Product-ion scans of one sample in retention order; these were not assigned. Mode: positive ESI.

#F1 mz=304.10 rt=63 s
304.099;999
62.019;315
102.091;273
243.084;143
103.095;122
185.042;111
64.015;100
124.120;42
123.117;41
85.029;36
61.011;36
245.064;36
71.930;32
231.176;27
259.173;25
199.896;24
226.894;24

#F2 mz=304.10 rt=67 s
63.912;999
304.100;992
62.019;346
64.015;340
243.083;93
226.893;83
185.042;75
192.781;74
215.013;70
226.933;65

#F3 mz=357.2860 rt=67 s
227.175;999
114.091;929
244.202;566
357.286;532
340.259;346
131.118;345
209.165;220
96.081;139
339.275;125
322.248;122
228.179;88
226.192;82
113.107;59
341.262;49

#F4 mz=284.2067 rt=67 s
89.060;999
224.927;350
133.086;278
61.011;96
62.019;90
223.893;51

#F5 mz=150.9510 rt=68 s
61.011;999
120.941;371
150.951;318
135.928;168
72.938;165
138.951;164
132.102;120
105.917;86
109.015;78
90.948;77
102.930;60

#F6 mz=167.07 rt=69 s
167.070;999
134.920;381
157.011;239
79.022;184
152.930;121
61.011;95
123.044;65
142.967;65
116.909;63
78.014;60
90.948;56
71.930;40
141.016;39
152.047;39
139.000;32
124.052;32
150.951;32
62.990;29

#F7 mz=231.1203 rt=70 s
231.120;999
64.091;273
114.091;138
170.956;124
64.095;66
61.011;45
174.127;26
62.019;26

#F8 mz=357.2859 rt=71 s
227.175;999
114.091;890
357.286;514
244.202;442
340.260;334
131.118;306
209.165;207
61.011;153
96.081;94
322.249;74
339.275;72
228.179;64
268.888;56
115.095;41
226.191;41
113.109;41
120.970;41

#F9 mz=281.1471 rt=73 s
281.147;999
153.100;222
61.011;23
55.069;17
193.937;16
223.066;15
76.887;15
60.967;14

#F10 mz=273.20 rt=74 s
114.091;999
151.959;165
195.948;125
115.095;100
131.118;87
105.917;86
133.948;85
142.086;69
90.948;67
135.927;58
79.022;55
227.175;44
61.011;44
117.917;43

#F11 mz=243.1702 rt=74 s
114.091;999
85.065;407
113.060;305
131.118;146
115.095;51

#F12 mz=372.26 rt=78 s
89.060;999
133.086;519
294.955;488
225.885;85

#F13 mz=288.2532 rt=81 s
102.092;999
288.253;366
202.180;190
62.061;145
69.070;81
85.065;48
184.169;44
123.117;42

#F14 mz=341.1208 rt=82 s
179.068;999
341.120;164
185.042;102
180.071;46

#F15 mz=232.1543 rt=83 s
114.091;999
214.143;285
132.102;199
55.055;57
101.060;51
96.081;48
69.070;42
115.095;40

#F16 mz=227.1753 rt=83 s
100.112;999
227.175;169
209.165;140
167.003;46
83.086;42
101.115;41

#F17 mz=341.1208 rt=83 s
179.068;999
180.071;141
185.042;108
341.120;82

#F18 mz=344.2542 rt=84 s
114.091;999
227.175;345
131.118;196
326.243;189
244.202;148
228.159;129
327.226;115
89.060;74
96.081;58

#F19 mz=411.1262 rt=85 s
411.127;999
206.055;484
207.062;222
227.053;73
132.956;44
210.967;35

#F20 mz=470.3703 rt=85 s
114.091;999
227.175;909
209.165;496
357.286;482
244.202;481
470.370;478
340.258;407
322.248;346
453.343;258
96.081;234
452.358;221
226.191;216
131.118;191
339.275;168
228.159;133
113.107;81
228.179;75
341.264;70

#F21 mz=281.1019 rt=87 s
81.034;999
221.081;636
204.078;346
191.070;335
263.091;326
220.073;285
235.096;224
234.089;216
192.078;188
55.019;178
206.057;170
219.065;163
181.086;154
178.063;122
195.101;120
176.083;111
248.068;111
209.081;107

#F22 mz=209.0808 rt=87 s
178.062;999
194.057;861
166.062;354
179.034;256
181.086;235
209.081;207
151.075;92
179.066;90
195.061;64
163.039;52
203.938;52
136.052;47

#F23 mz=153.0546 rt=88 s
125.060;999
153.055;388
110.036;313
139.039;280
111.045;58
126.063;51
95.013;42

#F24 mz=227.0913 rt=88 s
167.070;999
178.062;738
209.081;299
166.062;257
139.075;245
181.086;214
195.065;165
152.047;102
137.060;90
163.039;79
155.070;77
183.065;76
100.112;76
135.044;75
179.066;69
109.065;68
196.072;67
168.074;65

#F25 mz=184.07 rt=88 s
153.055;999
125.060;444
154.062;351
169.049;147
170.057;68
110.036;50

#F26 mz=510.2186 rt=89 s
185.081;999
85.029;389
71.050;298
153.054;224
129.055;135
170.057;84
69.034;82
186.084;68
197.081;60
83.050;59
277.106;51

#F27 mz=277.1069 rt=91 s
95.049;999
69.034;561
220.073;528
277.107;426
247.059;212
235.095;186
219.065;182
262.083;151
234.088;146
246.089;96
183.066;83
218.094;79
231.065;79
221.077;63
204.078;57
205.050;56
180.042;51
249.113;50

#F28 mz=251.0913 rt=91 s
192.078;999
191.070;541
223.096;494
220.073;430
236.068;268
219.065;259
163.075;251
195.102;218
221.045;147
176.047;127
181.086;125
177.054;120
180.078;95
208.072;93
251.091;92
207.065;83
193.083;82
193.049;82

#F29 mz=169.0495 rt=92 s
141.055;999
169.049;403
111.044;310
109.029;285
126.031;180
93.034;155
125.060;132
155.034;119
134.920;82
65.039;72
151.039;63
81.034;57
142.058;52
61.011;49
79.022;43
127.039;41

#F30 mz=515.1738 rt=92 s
515.173;999
64.900;113
369.115;110
331.100;110
315.105;34
207.062;30
192.039;25
169.047;25
485.120;23
206.055;19
186.051;18
82.878;17
143.109;15

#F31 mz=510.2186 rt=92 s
185.081;999
85.029;419
71.050;271
153.055;207
129.055;124
186.084;80
170.057;77
69.034;76
83.050;68
277.107;59

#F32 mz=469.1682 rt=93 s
232.070;999
469.168;532
185.042;203
113.021;191
259.078;183
63.914;152
438.149;146
233.075;133
201.037;106
275.088;106
439.155;100
95.011;97
112.013;79
203.052;69
96.019;57
84.019;54
217.047;43

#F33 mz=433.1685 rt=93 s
331.100;999
433.166;326
332.104;129
185.042;73

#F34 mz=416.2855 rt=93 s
89.060;999
63.922;397
133.086;371
271.114;122

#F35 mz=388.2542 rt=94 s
89.060;999
133.086;332
63.965;177
114.091;73
115.095;53
63.962;45

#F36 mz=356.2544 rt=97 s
114.091;999
208.133;203
227.175;137
85.065;111
131.118;99
113.060;95
96.081;65
244.202;62
115.095;44
190.123;42

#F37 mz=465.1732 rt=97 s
303.120;999
64.070;123
304.123;115
465.171;49
185.042;46

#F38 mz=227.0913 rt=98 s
181.049;999
73.029;434
140.047;433
155.070;411
209.081;163
167.004;138
123.044;98
114.092;93
182.053;79
167.070;77
100.112;66

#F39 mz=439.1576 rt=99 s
439.157;999
293.100;172
294.104;15
156.109;15
61.969;14

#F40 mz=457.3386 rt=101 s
114.091;999
227.175;452
228.159;219
244.202;198
439.327;197
131.118;161
340.258;147
96.081;115
440.312;92
357.286;86
209.165;83
327.228;80
226.190;59
115.095;54
341.245;45

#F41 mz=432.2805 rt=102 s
89.060;999
133.086;340
87.044;50

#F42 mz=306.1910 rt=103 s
63.903;999
246.939;565
228.928;294
212.897;95
61.011;65
169.079;55

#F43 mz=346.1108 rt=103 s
114.091;999
346.111;616
228.159;535
327.228;221
132.102;148
285.094;132
245.187;125
227.052;120
229.163;118
115.095;84
227.175;79
137.059;60
287.073;48

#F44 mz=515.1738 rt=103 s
206.055;999
515.172;497
484.154;203
191.031;183
331.098;153
369.115;152
207.063;67
293.729;45
101.926;42

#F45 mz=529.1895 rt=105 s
181.086;999
529.189;732
383.131;202
182.089;46
304.300;44
404.879;41
167.033;41
343.848;41

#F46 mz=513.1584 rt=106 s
317.084;999
513.158;935
219.062;384
381.113;174
229.068;143
471.151;48
318.088;48
245.064;41

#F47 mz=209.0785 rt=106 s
203.938;999
209.078;404
185.927;386
186.927;293
185.964;230
134.920;125
168.917;62
167.953;53
184.970;41
178.062;41
183.060;41

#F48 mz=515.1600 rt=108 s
515.164;999
318.088;865
317.084;766
219.063;675
220.066;577
319.090;307
382.118;261
472.152;123
383.123;103
275.074;96
221.068;95
229.069;95
381.116;84
245.062;77
230.073;76
276.078;75
473.152;71
185.042;65

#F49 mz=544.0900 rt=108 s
286.013;999
269.010;940
310.013;809
234.990;707
322.013;356
287.021;326
311.021;254
352.023;220
268.002;219
216.980;215
204.979;205
198.969;200
336.029;180
114.091;163
186.969;138
252.979;138
158.974;133
250.999;106

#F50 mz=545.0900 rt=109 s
234.990;999
269.010;916
286.013;597
310.013;459
287.020;395
311.020;360
198.969;291
216.979;270
204.979;260
158.974;215
322.014;174
268.002;163
347.021;130
186.969;128
352.024;125
323.021;124
176.984;117
252.979;114

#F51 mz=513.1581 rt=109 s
513.158;999
317.084;772
219.063;468
381.116;155
63.969;95
471.146;75
318.088;71
63.966;70
229.069;69
275.074;66
245.064;52

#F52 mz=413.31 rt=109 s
114.092;999
227.175;161
269.010;149
228.159;91
244.202;85
131.118;64
287.021;62
340.258;50
341.242;47
347.021;45
226.191;44
63.907;41

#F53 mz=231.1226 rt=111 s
83.086;999
111.081;392
157.086;179
175.096;160
57.034;142
55.055;142
69.070;124
139.075;64
129.091;53
231.122;52
93.070;45
84.089;41

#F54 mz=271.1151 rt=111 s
271.115;999
215.077;295
233.086;259
114.091;104
247.025;98
90.948;90
171.982;67
191.011;67
212.950;67
79.115;59
99.856;55
100.110;54
105.070;54

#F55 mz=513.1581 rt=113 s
513.158;999
317.084;874
219.063;456
114.092;241
381.114;75
471.147;73
245.063;72
229.070;50
275.072;39

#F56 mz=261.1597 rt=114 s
160.076;999
202.086;907
60.081;344
161.079;80
203.090;78
170.060;54

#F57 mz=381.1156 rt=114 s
219.063;999
381.115;763
185.042;222
339.106;69
220.066;66

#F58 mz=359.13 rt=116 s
114.091;999
228.160;348
197.081;294
132.102;93
96.081;84
179.070;81
245.184;63
151.076;60
302.121;60
91.873;58
221.904;51

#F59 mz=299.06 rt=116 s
299.056;999
179.068;120
177.052;101
142.977;75
102.983;60
219.063;43
206.055;37
191.069;14
192.963;10
114.091;10
153.018;10
77.977;10
281.045;10
253.052;9
187.936;8
84.063;8

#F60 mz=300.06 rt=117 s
114.092;999
300.059;758
177.052;286
179.068;266
102.983;247
142.977;179
63.986;167
228.159;117
63.990;109
206.055;94
219.063;75
180.071;42
132.102;40

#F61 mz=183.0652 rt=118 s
183.065;999
165.054;390
141.054;238
123.044;128
95.049;107
137.060;93
155.975;61
113.964;49
140.047;38
132.959;29
177.956;26
166.058;26
169.049;25
155.070;24
64.030;22
102.948;17

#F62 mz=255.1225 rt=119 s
181.086;999
113.060;975
167.070;548
185.081;330
149.060;265
135.080;202
71.050;186
163.075;184
69.034;106
166.062;86
83.050;85
255.119;84
191.070;75
107.049;74
121.065;67
195.102;60
111.044;59
107.086;57

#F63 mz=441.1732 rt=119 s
441.173;999
295.114;232
347.095;74
114.091;22
296.117;14
267.797;11
82.025;10

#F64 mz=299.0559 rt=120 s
299.056;999
114.092;299
179.068;151
256.015;72
177.053;59
142.978;50
102.983;48
96.081;38
64.068;35
158.803;31

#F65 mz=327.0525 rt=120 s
234.990;999
114.091;543
216.979;208
158.974;189
63.888;141
186.969;78
55.935;65
253.000;43

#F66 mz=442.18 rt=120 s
442.176;999
63.907;735
295.114;550
63.903;234
347.095;212
296.119;115
171.023;70
439.084;63

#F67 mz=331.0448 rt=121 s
299.018;999
331.044;537
316.021;483
271.023;132
300.023;116
317.024;50

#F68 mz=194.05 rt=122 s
194.053;999
133.028;897
177.054;409
178.026;371
145.028;354
165.054;178
137.060;159
149.060;151
134.032;131
179.030;74
117.034;45
163.039;40

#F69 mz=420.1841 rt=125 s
420.183;999
359.167;345
301.126;264
361.147;189
114.092;35
273.129;28
317.118;26
213.109;26
347.295;25
248.752;24
318.080;23
109.133;22
171.041;22
119.915;21

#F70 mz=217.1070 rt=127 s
155.070;999
111.044;632
173.081;422
217.107;221
83.050;170
101.060;157
129.055;105
55.055;90
89.060;88
127.075;75
156.073;66
85.065;49
87.044;48
89.024;45
157.011;45

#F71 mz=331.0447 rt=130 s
299.018;999
331.044;551
316.021;488
271.023;143
300.022;118
317.024;49

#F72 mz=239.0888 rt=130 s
239.089;999
89.060;56
158.154;44
192.962;27
55.935;25
194.770;24
130.048;23
93.070;22

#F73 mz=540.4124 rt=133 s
114.091;999
227.175;226
228.159;153
244.201;83
340.258;81
341.241;81
209.165;76
96.081;65
357.286;65
226.191;56
339.274;50
131.118;46
322.249;42
183.149;42

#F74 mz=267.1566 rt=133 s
267.156;999
249.146;54
91.058;47
220.885;15
114.091;14
202.874;12
208.091;11
73.047;11
245.048;11
116.892;9
100.028;9
77.962;8
64.062;8

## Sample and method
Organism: Euphorbiaceae
Instrument: Q-Exactive Plus
Preparation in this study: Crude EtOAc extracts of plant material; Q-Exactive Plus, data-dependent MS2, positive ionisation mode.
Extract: ethyl acetate
Setting: New Caledonia
Method: Q-Exactive Plus, ddMS2, positive mode
Material: plant crude extract
Project: New Caledonian Euphorbiaceae part1
